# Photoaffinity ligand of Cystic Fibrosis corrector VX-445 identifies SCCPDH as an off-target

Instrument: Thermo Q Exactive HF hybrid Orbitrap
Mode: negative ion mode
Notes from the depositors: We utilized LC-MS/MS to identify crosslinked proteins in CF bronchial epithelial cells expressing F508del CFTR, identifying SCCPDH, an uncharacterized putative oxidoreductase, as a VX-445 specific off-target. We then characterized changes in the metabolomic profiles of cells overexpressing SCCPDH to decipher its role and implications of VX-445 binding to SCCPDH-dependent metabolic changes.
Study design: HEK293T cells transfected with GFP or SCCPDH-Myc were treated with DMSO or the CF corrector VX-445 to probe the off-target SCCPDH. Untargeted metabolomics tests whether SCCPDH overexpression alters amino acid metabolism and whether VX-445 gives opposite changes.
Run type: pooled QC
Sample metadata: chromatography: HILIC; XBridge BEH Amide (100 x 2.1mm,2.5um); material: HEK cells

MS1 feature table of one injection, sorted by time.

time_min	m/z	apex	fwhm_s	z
4.41	140.975	4.2e4	4	-
4.41	150.041	4.0e4	11	-
4.41	137.873	3.4e4	15	-
4.41	323.107	3.1e4	5	-
4.42	210.931	1.3e5	8	-
4.42	524.300	1.0e5	10	1
4.42	317.006	6.6e4	15	-
4.42	174.953	5.8e4	7	-
4.42	191.816	5.4e4	8	-
4.42	100.933	4.9e4	9	-
4.42	157.862	4.0e4	9	-
4.42	249.019	3.7e4	11	-
4.42	236.929	3.2e4	7	-
4.42	217.083	2.8e4	4	-
4.43	153.868	1.9e5	12	-
4.43	166.017	1.4e5	11	-
4.43	395.014	3.0e4	10	-
4.43	142.972	2.8e4	7	-
4.43	232.924	2.8e4	8	-
4.43	213.871	2.7e4	9	-
4.44	168.831	1.6e5	15	-
4.44	132.945	1.2e5	14	-
4.44	160.835	9.0e4	14	-
4.44	160.834	7.5e4	15	-
4.44	172.957	5.4e4	7	-
4.44	340.683	2.9e4	6	-
4.45	168.835	7.1e4	12	-
4.45	267.010	6.9e4	14	-
4.45	387.010	2.8e4	12	-
4.45	395.034	2.8e4	18	-
4.46	155.865	1.1e5	12	-
4.46	285.000	6.7e4	16	-
4.46	174.946	6.0e4	8	-
4.46	223.839	3.8e4	5	-
4.46	288.908	3.8e4	9	-
4.46	173.842	3.2e4	14	-
4.46	145.013	3.1e4	5	-
4.46	268.901	2.9e4	8	-
4.46	490.995	2.9e4	11	-
4.46	87.972	2.9e4	9	-
4.46	385.030	2.8e4	7	-
4.47	129.018	8.4e4	12	-
4.47	172.830	5.9e4	15	-
4.47	252.994	5.5e4	15	-
4.47	299.016	5.5e4	12	-
4.47	123.901	3.8e4	19	-
4.47	342.680	3.7e4	8	-
4.47	335.796	3.6e4	10	-
4.47	346.055	3.3e4	12	-
4.48	315.833	6.5e4	12	-
4.48	185.006	3.6e4	10	-
4.48	333.800	3.4e4	11	-
4.48	215.032	3.3e4	7	-
4.48	465.199	3.1e4	4	-
4.48	281.025	2.7e4	11	-
4.49	78.959	1.2e5	14	-
4.50	256.822	1.6e5	14	-
4.50	258.819	1.5e5	15	-
4.50	221.842	1.4e5	14	-
4.50	261.813	1.1e5	15	-
4.50	260.816	5.2e4	9	-
4.50	317.830	4.5e4	13	-
4.50	134.943	4.2e4	10	-
4.50	167.001	3.9e4	4	-
4.50	188.981	3.3e4	15	-
4.51	159.844	2.0e5	16	-
4.51	70.946	1.1e5	15	-
4.51	297.869	3.9e4	7	-
4.51	211.874	3.9e4	17	-
4.51	130.888	3.2e4	11	-
4.52	118.000	1.3e5	4	-
4.52	72.943	8.2e4	16	-
4.52	96.922	7.9e4	6	-
4.52	152.883	4.5e4	8	-
4.52	254.997	4.5e4	5	-
4.52	119.997	3.2e4	4	-
4.52	153.977	3.2e4	2	-
4.53	221.902	1.3e5	18	-
4.53	199.035	8.5e4	3	-
4.53	197.038	7.3e4	3	-
4.53	280.070	6.9e4	3	-
4.53	150.886	5.8e4	5	-
4.53	161.849	5.1e4	3	-
4.53	152.002	4.5e4	12	-
4.53	479.016	3.8e4	5	-
4.53	278.073	3.4e4	2	-
4.54	127.869	1.5e5	5	-
4.54	209.833	1.5e5	3	-
4.54	179.840	1.3e5	3	-
4.54	181.837	1.3e5	3	-
4.54	203.799	7.8e4	10	-
4.54	183.834	5.8e4	3	-
4.54	163.846	4.4e4	4	-
4.54	154.927	4.3e4	5	-
4.54	213.889	4.2e4	4	-
4.54	256.994	4.0e4	4	-
4.54	215.868	3.9e4	4	-
4.54	283.068	3.4e4	6	-
4.54	129.866	3.1e4	3	-
4.54	215.886	2.9e4	3	-
4.55	345.000	2.8e4	9	-
4.56	441.681	3.2e4	2	-
4.57	106.040	3.0e4	5	-
4.57	119.946	2.9e4	7	-
4.59	315.833	4.5e4	5	-
4.59	317.830	3.0e4	5	-
4.61	102.957	3.5e4	5	-
4.61	170.870	2.7e4	5	-
4.61	126.880	4.1e4	5	-
4.62	189.858	7.7e4	5	-
4.63	187.860	1.2e5	6	-
4.63	141.867	4.3e4	5	-
4.63	143.864	2.7e4	7	-
4.63	267.997	4.0e4	6	-
4.64	246.015	4.2e4	7	-
4.64	170.833	3.3e4	6	-
4.66	278.026	3.5e4	6	-
4.66	287.982	3.1e4	4	-
4.67	146.938	5.4e4	48	-
4.67	421.084	2.9e4	4	-
4.67	210.038	6.5e4	6	-
4.67	399.102	4.0e4	4	-
4.67	277.952	3.8e4	4	-
4.68	256.044	3.8e4	6	-
4.69	182.991	3.3e4	5	-
4.69	71.014	2.7e4	7	-
4.69	128.035	1.7e5	4	-
4.69	144.066	9.4e4	7	-
4.69	172.962	2.8e4	5	-
4.70	102.056	2.7e4	6	-
4.70	170.045	5.8e4	7	-
4.71	282.979	2.7e4	6	-
4.75	597.306	6.8e4	6	1
4.77	271.062	1.3e5	10	1
4.77	146.965	4.5e4	12	-
4.77	447.027	3.1e4	18	-
4.77	78.959	2.9e4	13	-
4.78	264.060	6.0e4	10	-
4.78	337.029	3.9e4	14	-
4.78	142.050	3.3e4	5	-
4.79	477.018	2.7e4	24	-
4.80	432.173	4.9e4	8	-
4.80	116.995	3.1e4	38	-
4.80	172.112	3.0e4	4	-
4.80	154.992	2.8e4	19	-
4.80	417.018	2.8e4	22	-
4.80	286.996	3.5e4	20	-
4.80	320.998	3.4e4	55	-
4.80	363.028	3.1e4	15	-
4.80	186.998	2.8e4	12	-
4.80	127.000	2.8e4	11	-
4.80	233.004	2.7e4	45	-
4.80	229.937	2.7e4	12	-
4.81	351.007	8.5e4	11	-
4.81	194.988	3.2e4	43	-
4.81	419.033	2.9e4	14	-
4.81	185.006	2.7e4	14	-
4.81	129.019	1.0e5	10	-
4.81	409.217	6.2e4	5	1
4.81	267.010	5.8e4	17	-
4.81	119.034	5.3e4	9	-
4.81	172.129	3.1e4	4	-
4.81	410.192	3.0e4	6	-
4.81	144.102	2.8e4	5	-
4.81	205.095	2.8e4	8	-
4.81	331.002	2.7e4	28	-
4.81	223.020	2.7e4	15	-
4.82	274.089	1.9e5	10	1
4.82	435.192	1.1e5	8	1
4.82	116.050	7.0e4	9	-
4.82	317.006	5.7e4	22	-
4.82	433.012	4.1e4	40	-
4.82	271.070	3.9e4	10	-
4.82	469.030	3.5e4	22	-
4.82	477.205	3.1e4	6	-
4.82	329.005	3.0e4	19	-
4.83	146.045	8.5e4	6	-
4.83	571.290	7.5e4	5	1
4.83	147.044	7.1e4	8	-
4.83	413.210	7.0e4	7	1
4.83	393.035	5.2e4	8	-
4.83	360.058	4.9e4	8	-
4.83	235.004	4.7e4	19	-
4.83	148.033	3.5e4	9	-
4.83	188.997	3.5e4	35	-
4.83	401.213	3.2e4	9	-
4.83	365.006	3.0e4	22	-
4.83	638.309	2.8e4	6	-
4.83	303.007	2.8e4	20	-
4.84	154.088	1.6e5	9	-
4.84	181.991	6.1e4	7	-
4.84	144.991	5.9e4	16	-
4.84	308.998	5.4e4	45	-
4.84	209.004	5.0e4	15	-
4.84	249.019	2.8e4	12	-
4.84	101.024	7.5e4	9	-
4.84	136.964	2.8e4	13	-
4.85	187.941	1.1e5	13	-
4.85	241.010	5.6e4	15	-
4.85	349.013	5.0e4	22	-
